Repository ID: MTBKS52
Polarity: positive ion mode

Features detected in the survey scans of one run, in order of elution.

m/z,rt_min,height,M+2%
586.549,15.15,1.3e1,-
113.522,15.15,1.3e1,-
638.659,15.15,1.2e1,-
102.508,15.15,1.1e1,-
617.599,15.15,1.0e1,-
698.661,15.15,8.1e0,-
481.467,15.15,7.1e0,-
562.538,15.15,2.6e1,-
224.994,15.15,1.2e1,-
187.984,15.15,1.1e1,-
207.022,15.15,1.0e1,-
313.287,15.16,3.1e1,-
114.019,15.16,2.9e1,-
664.693,15.16,2.6e1,-
100.962,15.16,2.3e1,-
244.899,15.16,2.2e1,-
102.130,15.16,1.9e1,-
576.551,15.16,1.7e1,-
624.646,15.16,1.5e1,-
676.689,15.16,1.3e1,-
109.522,15.16,9.1e0,-
157.086,15.16,7.1e0,-
111.459,15.17,1.0e1,-
153.133,15.17,6.2e0,-
566.573,15.18,2.8e1,-
520.485,15.18,2.7e1,-
662.659,15.18,1.8e1,-
101.512,15.19,3.8e1,-
453.797,15.19,3.1e1,-
630.625,15.19,1.1e1,-
605.581,15.19,1.0e1,-
594.598,15.20,2.2e1,-
606.599,15.20,2.0e1,-
648.652,15.20,1.9e1,-
188.978,15.20,9.1e0,-
165.992,15.20,3.0e1,-
560.540,15.20,1.9e1,-
467.279,15.20,1.5e1,-
101.967,15.20,1.0e1,-
564.561,15.21,3.1e1,-
522.509,15.21,3.1e1,-
164.002,15.21,5.1e0,-
634.653,15.22,2.7e1,-
286.922,15.22,2.3e1,-
618.607,15.23,2.1e1,-
156.993,15.23,1.7e1,-
621.628,15.23,1.4e1,-
650.677,15.23,1.4e1,-
623.652,15.23,1.2e1,-
185.994,15.23,1.1e1,-
470.487,15.23,9.5e0,-
522.523,15.24,2.6e1,-
646.637,15.24,2.0e1,-
610.629,15.25,1.9e1,-
246.890,15.25,1.3e1,-
567.563,15.25,1.3e1,-
643.623,15.25,1.2e1,-
651.650,15.25,1.1e1,-
102.511,15.25,1.0e1,-
527.554,15.25,7.5e0,-
171.151,15.25,5.1e0,-
453.800,15.25,3.6e1,-
580.596,15.25,2.7e1,-
506.481,15.25,1.9e1,-
167.992,15.25,1.8e1,-
225.000,15.25,1.0e1,-
313.279,15.26,3.3e1,-
158.968,15.26,1.7e1,-
103.959,15.26,1.4e1,-
589.575,15.26,1.2e1,-
629.579,15.26,1.0e1,-
274.902,15.26,8.1e0,-
514.538,15.26,7.6e0,-
507.289,15.27,2.5e1,-
613.549,15.27,6.1e0,-
636.637,15.28,2.3e1,-
561.520,15.28,1.2e1,-
581.592,15.28,1.2e1,-
147.950,15.28,9.1e0,-
111.596,15.28,5.7e0,-
111.862,15.28,5.1e0,-
582.215,15.29,3.2e1,-
534.503,15.29,2.4e1,-
548.530,15.29,2.4e1,-
622.630,15.29,2.3e1,-
630.610,15.29,1.4e1,-
560.139,15.30,3.8e1,-
568.201,15.30,3.5e1,-
372.111,15.30,3.4e1,-
532.497,15.30,2.1e1,-
373.106,15.30,2.0e1,-
562.143,15.30,1.5e1,-
126.968,15.30,5.1e0,-
142.994,15.31,3.6e1,-
658.620,15.31,2.4e1,-
569.200,15.31,2.3e1,-
648.641,15.31,2.0e1,-
590.568,15.31,2.0e1,-
302.910,15.31,1.4e1,-
301.151,15.31,5.1e0,-
